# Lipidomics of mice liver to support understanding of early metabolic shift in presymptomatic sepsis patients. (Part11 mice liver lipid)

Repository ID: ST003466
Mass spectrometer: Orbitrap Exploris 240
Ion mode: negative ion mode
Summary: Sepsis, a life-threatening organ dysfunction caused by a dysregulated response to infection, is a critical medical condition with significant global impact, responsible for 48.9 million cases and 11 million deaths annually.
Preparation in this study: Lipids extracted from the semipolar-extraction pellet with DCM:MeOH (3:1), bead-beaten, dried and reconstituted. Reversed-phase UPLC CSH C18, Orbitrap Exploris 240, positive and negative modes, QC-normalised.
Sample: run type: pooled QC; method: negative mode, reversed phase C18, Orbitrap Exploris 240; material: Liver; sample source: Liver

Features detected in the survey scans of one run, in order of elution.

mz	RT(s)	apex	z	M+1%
493.242	169	4.0e5	1	27
219.845	169	3.5e5	-	-
711.070	170	2.4e5	1	51
699.123	173	7.9e5	-	-
739.014	173	6.4e5	-	-
793.110	173	5.2e5	1	78
769.128	173	5.1e5	-	-
771.992	173	4.4e5	1	49
794.030	173	4.2e5	-	-
757.025	173	4.1e5	-	-
1310.201	173	1.5e6	1	68
775.105	173	1.4e6	-	-
1309.202	173	1.0e6	-	-
203.074	173	9.1e5	-	-
738.080	173	9.1e5	1	69
1308.202	173	7.9e5	-	-
1295.274	173	5.6e5	-	-
508.876	173	4.0e5	-	-
795.031	173	3.7e5	-	-
778.103	173	3.6e5	-	-
649.126	174	1.5e6	-	-
201.071	174	9.9e5	-	-
288.937	174	6.5e5	-	-
570.846	174	6.1e5	-	-
672.149	174	4.1e5	-	-
227.496	174	3.8e5	-	-
699.049	174	2.5e5	-	-
433.102	175	1.1e6	1	43
359.083	175	7.7e5	-	-
315.057	175	5.9e5	-	-
698.128	175	4.0e5	-	-
691.135	175	3.7e5	-	-
701.122	175	3.3e5	-	-
757.075	175	3.2e5	-	-
634.154	175	2.9e5	-	-
317.072	175	1.4e6	-	-
635.150	175	1.3e6	1	61
776.105	175	1.0e6	-	-
680.159	175	8.0e5	-	-
285.065	175	6.9e5	-	-
689.137	175	5.1e5	-	-
502.859	175	4.9e5	-	-
741.135	175	4.6e5	1	62
769.995	175	4.0e5	-	-
827.086	175	3.4e5	-	-
650.126	176	7.2e5	-	-
372.901	176	4.4e5	-	-
227.492	176	3.9e5	-	-
795.107	176	3.1e5	-	-
709.078	176	4.9e5	-	-
700.124	176	4.1e5	-	-
745.117	177	1.4e6	-	-
746.117	177	1.1e6	1	66
655.068	177	6.8e5	-	-
581.140	177	4.2e5	-	-
371.065	177	2.3e5	-	-
749.113	177	2.2e5	-	-
673.149	177	2.1e5	-	-
772.992	177	1.9e5	-	-
658.067	177	1.6e5	-	-
777.104	178	7.0e5	-	-
756.075	178	6.3e5	-	-
697.127	178	6.2e5	-	-
759.022	178	2.2e5	-	-
738.013	178	1.1e6	-	-
749.044	178	2.7e5	-	-
740.014	178	2.2e5	-	-
760.022	178	1.8e5	-	-
991.418	179	3.6e5	1	85
711.069	180	7.0e5	1	60
729.995	180	1.8e5	-	-
631.078	180	6.2e5	1	45
935.357	180	6.0e5	1	77
482.166	180	4.9e5	-	-
484.162	180	3.4e5	1	25
473.270	180	3.1e5	1	26
709.095	180	2.5e5	-	-
445.275	180	2.1e5	-	-
710.094	180	1.9e5	-	-
956.281	180	1.7e5	-	-
955.283	180	1.6e5	-	-
954.281	180	1.5e5	-	-
518.142	180	1.4e5	-	-
505.051	181	6.3e5	1	46
299.026	181	3.4e5	1	21
467.189	181	3.1e5	1	25
791.124	181	2.7e5	1	72
641.107	182	1.0e6	1	50
373.045	182	5.5e5	1	33
355.158	182	5.4e5	1	35
384.161	182	4.6e5	1	23
416.074	182	3.4e5	1	17
374.132	182	2.3e5	1	33
431.032	182	1.7e5	-	-
417.207	182	1.4e5	-	-
651.102	185	7.5e5	1	58
210.950	185	7.4e5	-	-
785.090	185	2.6e5	1	68
341.049	185	2.4e5	-	-
219.845	185	2.1e5	-	-
221.842	185	1.4e5	-	-
256.955	186	7.2e5	-	-
861.086	186	3.1e5	1	67
299.002	186	2.7e5	-	-
346.018	186	1.8e5	-	-
518.142	186	6.7e5	1	23
493.242	186	5.5e5	-	-
709.095	186	3.7e5	-	-
632.078	186	2.5e5	-	-
859.110	186	2.2e5	1	79
781.094	186	2.1e5	1	74
655.068	187	1.3e6	1	61
297.047	187	1.2e6	-	-
492.194	187	4.0e5	1	40
483.169	187	3.4e5	-	-
224.027	187	3.2e5	1	13
225.025	187	2.6e5	-	-
298.047	187	2.5e5	-	-
701.074	187	1.8e5	1	64
506.052	187	1.8e5	-	-
522.136	187	1.8e5	-	-
445.275	188	5.8e5	1	25
523.252	188	4.4e5	1	31
502.223	188	3.4e5	1	24
447.063	188	2.0e5	1	32
508.122	188	1.8e5	-	-
722.598	188	1.4e6	-	-
325.184	188	7.4e5	1	20
421.226	188	7.4e5	1	30
457.226	188	6.8e5	1	33
311.169	188	6.5e5	1	22
393.277	188	6.0e5	-	-
808.573	188	5.9e5	1	44
381.174	188	5.8e5	1	27
297.153	188	3.9e5	1	18
339.200	188	3.5e5	1	30
717.105	188	3.1e5	1	59
248.900	188	3.0e5	-	-
240.058	188	2.8e5	1	15
277.184	188	2.6e5	-	-
291.200	188	2.2e5	-	-
739.567	188	2.2e5	1	46
265.148	188	2.1e5	-	-
395.274	188	2.0e5	-	-
603.228	188	2.0e5	1	24
570.211	188	2.0e5	1	34
632.181	188	1.8e5	-	-
457.297	188	1.8e5	1	26
293.179	188	1.6e5	-	-
305.215	188	1.5e5	-	-
403.306	188	1.5e5	-	-
772.453	188	1.4e5	-	-
541.165	188	1.4e5	-	-
242.943	189	6.6e5	-	-
541.257	189	4.9e5	1	25
505.051	189	3.2e5	-	-
310.931	189	3.1e5	-	-
731.066	189	2.8e5	-	-
281.249	189	2.3e5	-	-
732.066	189	2.2e5	-	-
791.583	189	2.2e5	-	-
733.064	189	2.1e5	-	-
859.460	189	2.1e5	1	67
625.166	189	1.5e5	1	55
446.845	189	1.4e5	-	-
609.151	189	1.4e5	-	-
371.066	190	7.8e5	1	25
299.026	190	7.2e5	1	22
417.071	190	1.6e5	1	37
482.166	190	1.3e6	-	-
484.162	190	7.2e5	1	27
374.045	190	6.7e5	-	-
597.078	190	4.5e5	1	46
375.042	190	4.2e5	1	30
410.176	190	1.6e5	-	-
519.104	190	1.5e5	1	41
518.142	191	7.3e5	1	22
709.095	191	5.9e5	1	63
631.078	191	4.7e5	1	55
221.025	191	3.1e5	-	-
785.092	191	2.8e5	1	61
522.136	191	2.0e5	-	-
650.128	191	1.6e5	-	-
517.277	191	1.5e5	-	-
757.074	192	1.1e6	1	54
493.242	192	5.1e5	1	31
645.132	192	3.5e5	-	-
346.018	192	1.4e5	-	-
658.099	192	1.4e5	-	-
711.070	192	4.3e5	1	55
746.046	192	3.2e5	1	45
219.845	192	1.6e5	-	-
676.030	193	4.2e5	-	-
684.061	193	3.4e5	-	-
735.017	193	2.1e5	-	-
674.128	194	1.2e6	1	61
700.020	194	8.3e5	1	64
670.115	194	3.9e5	-	-
463.095	194	1.0e6	1	38
568.089	194	9.1e5	1	55
